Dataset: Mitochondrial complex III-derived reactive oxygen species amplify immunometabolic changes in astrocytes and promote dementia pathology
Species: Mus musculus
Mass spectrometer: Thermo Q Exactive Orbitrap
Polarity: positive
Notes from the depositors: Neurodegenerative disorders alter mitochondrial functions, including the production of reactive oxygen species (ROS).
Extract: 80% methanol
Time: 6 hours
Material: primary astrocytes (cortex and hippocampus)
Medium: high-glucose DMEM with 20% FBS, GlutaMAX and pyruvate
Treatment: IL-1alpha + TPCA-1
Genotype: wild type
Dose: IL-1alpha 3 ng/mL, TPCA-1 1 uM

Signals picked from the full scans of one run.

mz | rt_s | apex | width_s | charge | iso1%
263.087 | 706 | 6.9e4 | 9 | - | -
469.114 | 706 | 6.4e4 | 7 | - | -
436.120 | 706 | 6.0e4 | 11 | - | -
256.092 | 706 | 4.0e4 | 7 | - | -
147.082 | 706 | 3.7e4 | 6 | - | -
375.011 | 706 | 3.6e4 | 5 | - | -
297.034 | 708 | 4.3e5 | 13 | 1 | 11
336.077 | 708 | 2.3e5 | 10 | 1 | 18
408.089 | 708 | 1.9e5 | 10 | - | -
319.016 | 708 | 1.1e5 | 10 | - | -
285.069 | 708 | 6.8e4 | 12 | - | -
113.000 | 708 | 6.5e4 | 11 | - | -
364.108 | 708 | 4.8e4 | 10 | - | -
422.105 | 708 | 3.9e4 | 9 | - | -
472.150 | 708 | 3.7e4 | 10 | - | -
227.064 | 709 | 2.6e5 | 12 | - | -
571.079 | 709 | 6.4e4 | 9 | - | -
324.045 | 709 | 6.1e4 | 20 | - | -
134.056 | 709 | 6.0e4 | 15 | - | -
205.090 | 709 | 4.5e4 | 7 | - | -
182.092 | 709 | 4.4e4 | 15 | - | -
154.026 | 709 | 4.3e4 | 6 | - | -
243.037 | 709 | 4.0e4 | 10 | - | -
480.100 | 709 | 3.4e4 | 6 | - | -
177.061 | 710 | 2.8e5 | 15 | - | -
188.055 | 710 | 1.9e5 | 11 | - | -
208.019 | 710 | 5.6e4 | 10 | - | -
164.066 | 710 | 4.9e4 | 51 | - | -
332.094 | 710 | 3.8e4 | 9 | - | -
164.143 | 710 | 3.6e4 | 7 | - | -
366.087 | 711 | 1.6e5 | 9 | - | -
438.052 | 711 | 1.2e5 | 10 | - | -
142.050 | 711 | 1.1e5 | 15 | - | -
438.100 | 711 | 8.9e4 | 9 | - | -
477.083 | 711 | 8.4e4 | 9 | - | -
272.088 | 711 | 8.4e4 | 18 | - | -
206.027 | 711 | 6.1e4 | 39 | - | -
156.071 | 711 | 5.3e4 | 16 | - | -
102.066 | 711 | 4.2e4 | 141 | - | -
226.082 | 712 | 2.7e5 | 13 | - | -
416.071 | 712 | 2.6e5 | 10 | - | -
118.050 | 712 | 2.5e5 | 13 | - | -
384.114 | 712 | 2.2e5 | 12 | 1 | 17
100.039 | 712 | 1.2e5 | 16 | - | -
215.017 | 712 | 1.2e5 | 15 | - | -
301.016 | 712 | 6.1e4 | 17 | - | -
150.058 | 712 | 6.1e4 | 61 | - | -
285.042 | 712 | 6.0e4 | 17 | - | -
120.081 | 712 | 5.6e4 | 107 | - | -
127.086 | 712 | 5.4e4 | 358 | - | -
218.124 | 712 | 5.0e4 | 12 | - | -
167.055 | 712 | 4.3e4 | 70 | - | -
306.058 | 712 | 4.1e4 | 8 | - | -
190.082 | 712 | 3.8e4 | 5 | - | -
129.102 | 712 | 3.8e4 | 49 | - | -
133.097 | 712 | 3.4e4 | 20 | - | -
89.107 | 714 | 4.1e5 | 43 | - | -
175.119 | 714 | 3.9e5 | 44 | 1 | 7
146.045 | 714 | 2.8e5 | 12 | - | -
147.113 | 714 | 2.8e5 | 38 | - | -
292.102 | 714 | 2.2e5 | 12 | - | -
319.160 | 714 | 1.2e5 | 10 | - | -
261.120 | 714 | 1.0e5 | 18 | - | -
185.990 | 714 | 8.8e4 | 16 | - | -
308.217 | 714 | 6.7e4 | 22 | - | -
393.297 | 714 | 6.5e4 | 16 | - | -
284.085 | 714 | 6.2e4 | 8 | - | -
172.116 | 714 | 5.0e4 | 63 | - | -
122.071 | 714 | 4.7e4 | 88 | - | -
327.043 | 714 | 4.5e4 | 7 | - | -
241.985 | 714 | 4.5e4 | 12 | - | -
198.097 | 714 | 4.4e4 | 21 | - | -
181.028 | 714 | 4.1e4 | 34 | - | -
191.139 | 714 | 4.1e4 | 11 | - | -
190.107 | 715 | 2.9e5 | 76 | - | -
194.117 | 715 | 2.4e5 | 410 | - | -
72.081 | 715 | 2.1e5 | 46 | - | -
250.051 | 715 | 1.4e5 | 20 | - | -
302.063 | 715 | 1.3e5 | 16 | - | -
190.118 | 715 | 1.2e5 | 13 | - | -
304.087 | 715 | 1.1e5 | 16 | - | -
299.121 | 715 | 1.1e5 | 10 | - | -
343.011 | 715 | 9.3e4 | 10 | - | -
391.100 | 715 | 8.2e4 | 12 | - | -
449.109 | 715 | 7.3e4 | 12 | - | -
327.008 | 715 | 6.9e4 | 13 | - | -
156.070 | 715 | 6.6e4 | 27 | - | -
280.043 | 715 | 5.4e4 | 15 | - | -
442.035 | 715 | 5.1e4 | 10 | - | -
164.047 | 715 | 4.8e4 | 6 | - | -
251.069 | 715 | 4.5e4 | 34 | - | -
147.070 | 715 | 4.4e4 | 17 | - | -
281.029 | 715 | 4.4e4 | 12 | - | -
443.081 | 715 | 4.2e4 | 7 | - | -
342.043 | 715 | 3.9e4 | 13 | - | -
247.092 | 715 | 3.8e4 | 13 | - | -
111.079 | 715 | 3.6e4 | 21 | - | -
244.078 | 716 | 4.2e5 | 11 | 1 | 9
219.133 | 716 | 3.6e5 | 12 | 1 | 10
295.149 | 716 | 3.4e5 | 37 | - | -
262.103 | 716 | 3.1e5 | 21 | - | -
205.035 | 716 | 2.7e5 | 13 | - | -
344.058 | 716 | 2.5e5 | 12 | 1 | 22
178.071 | 716 | 2.2e5 | 12 | - | -
305.027 | 716 | 2.2e5 | 10 | - | -
206.151 | 716 | 2.1e5 | 27 | 2 | 33
220.003 | 716 | 1.8e5 | 12 | - | -
325.092 | 716 | 1.2e5 | 11 | - | -
265.043 | 716 | 9.5e4 | 13 | - | -
290.084 | 716 | 8.9e4 | 17 | - | -
290.145 | 716 | 8.3e4 | 11 | - | -
477.025 | 716 | 8.1e4 | 7 | - | -
216.984 | 716 | 8.1e4 | 12 | - | -
467.125 | 716 | 7.1e4 | 10 | - | -
259.128 | 716 | 7.0e4 | 9 | - | -
284.053 | 716 | 6.6e4 | 17 | - | -
216.066 | 716 | 6.4e4 | 16 | - | -
282.034 | 716 | 5.6e4 | 10 | - | -
120.966 | 716 | 5.0e4 | 12 | - | -
179.982 | 716 | 4.8e4 | 9 | - | -
446.032 | 716 | 4.3e4 | 7 | - | -
358.003 | 716 | 4.0e4 | 9 | - | -
402.991 | 716 | 4.0e4 | 6 | - | -
126.091 | 716 | 3.7e4 | 16 | - | -
565.082 | 716 | 3.4e4 | 5 | - | -
260.052 | 717 | 3.7e5 | 11 | - | -
195.003 | 717 | 3.5e5 | 10 | - | -
314.039 | 717 | 3.0e5 | 10 | - | -
247.139 | 717 | 2.4e5 | 12 | - | -
336.021 | 717 | 2.1e5 | 9 | - | -
424.064 | 717 | 1.8e5 | 7 | - | -
98.984 | 717 | 1.7e5 | 11 | - | -
375.053 | 717 | 1.4e5 | 9 | - | -
455.058 | 717 | 1.1e5 | 7 | - | -
184.082 | 717 | 9.7e4 | 26 | - | -
377.035 | 717 | 9.6e4 | 9 | - | -
308.109 | 717 | 7.5e4 | 32 | - | -
308.075 | 717 | 6.7e4 | 13 | - | -
322.025 | 717 | 6.3e4 | 9 | - | -
353.113 | 717 | 6.2e4 | 15 | - | -
618.046 | 717 | 6.1e4 | 6 | - | -
383.115 | 717 | 6.1e4 | 10 | - | -
401.071 | 717 | 6.0e4 | 8 | - | -
477.042 | 717 | 5.6e4 | 6 | - | -
485.077 | 717 | 5.3e4 | 9 | - | -
261.155 | 717 | 4.5e4 | 17 | - | -
209.059 | 717 | 4.2e4 | 11 | - | -
250.998 | 717 | 4.1e4 | 7 | - | -
224.066 | 717 | 4.0e4 | 6 | - | -
147.082 | 717 | 3.8e4 | 15 | - | -
274.103 | 717 | 3.8e4 | 11 | - | -
202.071 | 717 | 3.7e4 | 8 | - | -
103.086 | 718 | 3.6e5 | 68 | - | -
140.010 | 718 | 2.6e5 | 12 | - | -
190.047 | 718 | 8.0e4 | 10 | - | -
289.161 | 718 | 5.6e4 | 11 | - | -
289.079 | 718 | 5.4e4 | 11 | - | -
151.086 | 718 | 4.1e4 | 23 | - | -
198.087 | 720 | 1.8e5 | 12 | - | -
187.071 | 720 | 1.4e5 | 11 | - | -
198.037 | 720 | 1.3e5 | 9 | - | -
245.056 | 720 | 1.2e5 | 9 | - | -
314.095 | 720 | 9.5e4 | 9 | - | -
161.079 | 720 | 7.0e4 | 29 | - | -
257.074 | 720 | 6.5e4 | 9 | - | -
152.082 | 720 | 4.1e4 | 67 | - | -
335.134 | 720 | 3.9e4 | 7 | - | -
464.234 | 720 | 3.5e4 | 6 | - | -
272.980 | 720 | 3.4e4 | 10 | - | -
176.066 | 721 | 1.9e5 | 12 | - | -
267.097 | 721 | 6.2e4 | 12 | - | -
163.071 | 721 | 4.3e4 | 12 | - | -
255.064 | 721 | 3.6e4 | 7 | - | -
375.043 | 722 | 2.1e5 | 11 | - | -
406.038 | 722 | 1.2e5 | 9 | - | -
494.080 | 722 | 9.1e4 | 9 | - | -
384.056 | 722 | 9.1e4 | 11 | - | -
413.028 | 722 | 6.5e4 | 10 | - | -
569.055 | 722 | 6.2e4 | 10 | - | -
217.081 | 722 | 5.8e4 | 18 | - | -
735.569 | 722 | 4.2e4 | 11 | - | -
618.271 | 722 | 3.9e4 | 11 | - | -
133.105 | 722 | 3.8e4 | 39 | - | -
138.091 | 722 | 3.7e4 | 256 | - | -
191.066 | 723 | 3.7e5 | 15 | 1 | 9
177.102 | 723 | 3.3e5 | 29 | - | -
492.125 | 723 | 2.6e5 | 11 | - | -
414.075 | 723 | 1.3e5 | 9 | - | -
586.080 | 723 | 7.6e4 | 9 | - | -
134.027 | 723 | 5.2e4 | 13 | - | -
263.049 | 723 | 3.7e4 | 17 | - | -
564.097 | 725 | 3.4e5 | 9 | 1 | 12
503.149 | 725 | 4.1e4 | 6 | - | -
270.147 | 725 | 3.6e4 | 28 | - | -
178.122 | 725 | 3.4e4 | 10 | - | -
656.097 | 726 | 1.6e5 | 10 | - | -
775.132 | 726 | 1.2e5 | 9 | - | -
468.181 | 726 | 1.1e5 | 12 | - | -
250.092 | 726 | 1.0e5 | 17 | - | -
263.054 | 726 | 5.9e4 | 17 | - | -
315.079 | 726 | 5.7e4 | 10 | - | -
192.123 | 726 | 3.9e4 | 29 | - | -
176.055 | 726 | 3.6e4 | 11 | - | -
519.126 | 727 | 2.9e5 | 12 | 1 | 16
395.108 | 727 | 2.5e5 | 10 | - | -
325.101 | 727 | 2.4e5 | 10 | - | -
845.148 | 727 | 1.7e5 | 7 | 1 | 27
195.016 | 727 | 1.6e5 | 12 | - | -
434.109 | 727 | 1.2e5 | 10 | - | -
867.129 | 727 | 7.2e4 | 6 | - | -
227.060 | 727 | 7.1e4 | 18 | - | -
405.067 | 727 | 6.6e4 | 6 | - | -
97.076 | 727 | 6.3e4 | 361 | - | -
122.995 | 727 | 5.1e4 | 11 | - | -
427.037 | 727 | 5.0e4 | 9 | - | -
797.108 | 727 | 4.9e4 | 7 | - | -
446.127 | 727 | 4.9e4 | 10 | - | -
676.069 | 727 | 4.5e4 | 6 | - | -
202.056 | 727 | 4.0e4 | 18 | - | -
185.059 | 727 | 4.0e4 | 22 | - | -
813.681 | 727 | 3.9e4 | 11 | - | -
171.095 | 727 | 3.8e4 | 332 | - | -
72.068 | 727 | 3.8e4 | 38 | - | -
409.026 | 727 | 3.7e4 | 6 | - | -
312.001 | 727 | 3.3e4 | 11 | - | -
639.071 | 728 | 2.7e5 | 11 | 1 | 17
483.045 | 728 | 1.3e5 | 11 | - | -
316.065 | 728 | 1.3e5 | 13 | - | -
343.112 | 728 | 1.3e5 | 7 | - | -
275.038 | 728 | 1.2e5 | 12 | - | -
194.032 | 728 | 1.2e5 | 10 | - | -
491.032 | 728 | 1.0e5 | 16 | - | -
850.106 | 728 | 9.7e4 | 9 | - | -
249.998 | 728 | 9.1e4 | 13 | - | -
270.096 | 728 | 8.3e4 | 11 | - | -
510.026 | 728 | 7.9e4 | 15 | - | -
136.048 | 728 | 6.4e4 | 16 | - | -
248.169 | 728 | 4.6e4 | 63 | - | -
214.099 | 728 | 3.7e4 | 6 | - | -
290.020 | 729 | 3.6e5 | 13 | - | -
826.188 | 729 | 1.2e5 | 11 | 1 | 46
237.996 | 729 | 9.3e4 | 15 | - | -
262.139 | 729 | 5.0e4 | 18 | - | -
264.047 | 729 | 4.7e4 | 16 | - | -
661.052 | 729 | 4.6e4 | 10 | - | -
285.120 | 729 | 4.3e4 | 28 | - | -
316.015 | 729 | 3.5e4 | 10 | - | -
467.042 | 729 | 3.4e4 | 6 | - | -
112.050 | 731 | 1.2e5 | 19 | - | -
535.094 | 731 | 9.9e4 | 9 | - | -
450.018 | 731 | 9.4e4 | 24 | - | -
416.116 | 731 | 6.5e4 | 7 | - | -
304.161 | 731 | 4.3e4 | 20 | - | -
112.039 | 731 | 4.2e4 | 270 | - | -
181.028 | 731 | 3.6e4 | 12 | - | -
325.042 | 731 | 3.5e4 | 7 | - | -
212.066 | 731 | 3.4e4 | 9 | - | -
263.087 | 732 | 1.1e5 | 12 | - | -
184.048 | 732 | 6.8e4 | 15 | - | -
285.069 | 732 | 5.7e4 | 7 | - | -
150.112 | 732 | 5.1e4 | 146 | - | -
231.123 | 732 | 4.3e4 | 22 | - | -
296.153 | 732 | 4.3e4 | 31 | - | -
731.603 | 732 | 4.2e4 | 16 | - | -
366.096 | 732 | 3.9e4 | 15 | - | -
178.105 | 732 | 3.8e4 | 22 | - | -
788.613 | 732 | 3.6e4 | 12 | - | -
703.573 | 732 | 3.6e4 | 24 | - | -
263.123 | 733 | 3.9e5 | 9 | 1 | 12
616.044 | 733 | 1.1e5 | 10 | - | -
404.022 | 733 | 6.8e4 | 9 | - | -
306.075 | 733 | 6.1e4 | 33 | - | -
960.140 | 733 | 3.8e4 | 9 | - | -
405.008 | 734 | 2.6e5 | 15 | 1 | 11
271.035 | 734 | 1.8e5 | 7 | - | -
291.154 | 734 | 1.8e5 | 11 | - | -
841.103 | 734 | 1.7e5 | 9 | 1 | 33
314.084 | 734 | 1.1e5 | 13 | - | -
186.034 | 734 | 9.5e4 | 75 | - | -
415.121 | 734 | 7.7e4 | 9 | - | -
224.087 | 734 | 5.2e4 | 39 | - | -
863.084 | 734 | 3.9e4 | 6 | - | -
422.035 | 736 | 3.5e5 | 13 | 1 | 11
381.149 | 736 | 1.4e5 | 11 | - | -
262.038 | 736 | 8.6e4 | 16 | - | -
637.136 | 736 | 6.9e4 | 12 | - | -
296.097 | 736 | 6.5e4 | 13 | - | -
771.088 | 736 | 4.8e4 | 5 | - | -
202.107 | 736 | 4.1e4 | 287 | - | -
120.090 | 736 | 4.1e4 | 40 | - | -
338.075 | 737 | 3.9e5 | 12 | 1 | 9
411.160 | 737 | 1.3e5 | 11 | - | -
749.106 | 737 | 1.2e5 | 10 | 1 | 28
652.051 | 737 | 8.1e4 | 6 | - | -
500.118 | 737 | 7.9e4 | 15 | - | -
385.126 | 737 | 6.2e4 | 12 | - | -
118.082 | 737 | 5.5e4 | 58 | - | -
230.139 | 737 | 4.7e4 | 176 | - | -
176.091 | 737 | 3.5e4 | 112 | - | -
203.048 | 738 | 1.8e5 | 10 | - | -
293.097 | 738 | 1.2e5 | 15 | - | -
96.044 | 739 | 2.1e5 | 65 | - | -
137.046 | 739 | 1.2e5 | 257 | - | -
349.053 | 739 | 1.1e5 | 13 | - | -
248.087 | 739 | 9.6e4 | 12 | - | -
253.007 | 739 | 8.7e4 | 6 | - | -
241.048 | 739 | 8.5e4 | 8 | - | -
140.070 | 739 | 7.8e4 | 16 | - | -
730.009 | 739 | 6.6e4 | 6 | - | -
160.060 | 739 | 5.3e4 | 17 | - | -
136.075 | 739 | 5.1e4 | 356 | - | -
457.925 | 739 | 3.9e4 | 5 | - | -
469.104 | 739 | 3.6e4 | 12 | - | -
499.115 | 740 | 3.7e5 | 15 | - | -
274.091 | 740 | 3.5e5 | 8 | - | -
292.102 | 740 | 3.5e5 | 7 | 1 | 14
203.006 | 740 | 2.8e5 | 35 | - | -
231.026 | 740 | 2.6e5 | 13 | - | -
459.901 | 740 | 2.4e5 | 8 | - | -
171.005 | 740 | 2.3e5 | 7 | - | -
221.076 | 740 | 2.1e5 | 11 | - | -
127.039 | 740 | 1.8e5 | 10 | - | -
389.131 | 740 | 1.2e5 | 8 | - | -
248.052 | 740 | 1.1e5 | 16 | - | -
182.081 | 740 | 9.8e4 | 52 | - | -
264.028 | 740 | 7.7e4 | 25 | - | -
645.958 | 740 | 6.5e4 | 6 | - | -
188.032 | 740 | 6.0e4 | 7 | - | -
150.079 | 740 | 5.5e4 | 21 | - | -
221.017 | 740 | 5.5e4 | 35 | - | -
481.883 | 740 | 4.8e4 | 7 | - | -
304.078 | 740 | 4.3e4 | 11 | - | -
145.985 | 740 | 4.3e4 | 35 | - | -
108.044 | 740 | 4.0e4 | 53 | - | -
233.041 | 740 | 3.9e4 | 8 | - | -
173.021 | 742 | 3.8e5 | 8 | - | -
150.039 | 742 | 1.4e5 | 19 | - | -
222.001 | 742 | 1.3e5 | 33 | - | -
194.032 | 742 | 1.3e5 | 7 | - | -
256.927 | 742 | 8.3e4 | 24 | - | -
202.071 | 742 | 4.9e4 | 25 | - | -
156.065 | 742 | 4.1e4 | 19 | - | -
277.967 | 742 | 3.7e4 | 25 | - | -
507.917 | 743 | 1.9e5 | 13 | - | -
244.033 | 743 | 1.5e5 | 22 | - | -
348.069 | 743 | 1.3e5 | 12 | - | -
605.894 | 743 | 9.4e4 | 16 | - | -
512.860 | 743 | 6.5e4 | 22 | - | -
152.070 | 743 | 5.9e4 | 351 | - | -
187.000 | 743 | 5.8e4 | 14 | - | -
508.002 | 743 | 4.3e4 | 21 | - | -
156.042 | 743 | 3.9e4 | 22 | - | -
146.980 | 744 | 3.7e5 | 49 | - | -
316.906 | 744 | 1.4e5 | 21 | - | -
634.781 | 744 | 1.2e5 | 37 | - | -
266.966 | 744 | 9.3e4 | 16 | - | -
703.870 | 744 | 9.0e4 | 12 | - | -
247.047 | 744 | 8.4e4 | 39 | - | -
127.058 | 744 | 7.1e4 | 22 | - | -
259.956 | 744 | 7.0e4 | 19 | - | -
318.882 | 744 | 5.9e4 | 19 | - | -
475.842 | 744 | 5.3e4 | 18 | - | -
181.037 | 744 | 5.2e4 | 17 | - | -
536.806 | 744 | 4.9e4 | 16 | - | -
155.081 | 744 | 4.8e4 | 173 | - | -
150.055 | 744 | 4.2e4 | 45 | - | -
338.889 | 744 | 4.1e4 | 31 | - | -
230.042 | 744 | 3.3e4 | 14 | - | -
341.002 | 745 | 1.1e5 | 12 | - | -
434.886 | 745 | 9.5e4 | 25 | 1 | 42
320.934 | 745 | 5.4e4 | 22 | - | -
520.846 | 745 | 4.8e4 | 39 | - | -
263.027 | 746 | 4.3e5 | 35 | - | -
353.920 | 746 | 3.6e5 | 33 | - | -
294.937 | 746 | 2.1e5 | 16 | - | -
213.987 | 746 | 1.4e5 | 13 | - | -
418.856 | 746 | 1.0e5 | 25 | - | -
192.044 | 746 | 8.9e4 | 12 | - | -
588.867 | 746 | 7.0e4 | 14 | - | -
435.883 | 746 | 4.6e4 | 27 | - | -
891.694 | 746 | 3.7e4 | 10 | - | -
178.122 | 746 | 3.6e4 | 316 | - | -
392.914 | 748 | 2.0e5 | 14 | - | -
311.963 | 748 | 1.6e5 | 14 | - | -
193.032 | 748 | 1.5e5 | 16 | - | -
409.940 | 748 | 1.5e5 | 14 | - | -
322.992 | 748 | 8.0e4 | 13 | - | -
252.053 | 748 | 7.1e4 | 19 | - | -
337.892 | 748 | 6.6e4 | 30 | - | -
899.823 | 748 | 5.6e4 | 16 | - | -
228.232 | 748 | 4.4e4 | 143 | - | -
204.007 | 748 | 4.1e4 | 21 | - | -
498.876 | 748 | 4.1e4 | 23 | - | -
653.785 | 749 | 2.7e5 | 22 | - | -
417.859 | 749 | 2.5e5 | 23 | 1 | 44
100.021 | 749 | 1.8e5 | 16 | - | -
620.798 | 749 | 1.6e5 | 25 | - | -
395.876 | 749 | 1.3e5 | 23 | - | -
213.015 | 749 | 1.1e5 | 19 | - | -
636.758 | 749 | 1.0e5 | 19 | - | -
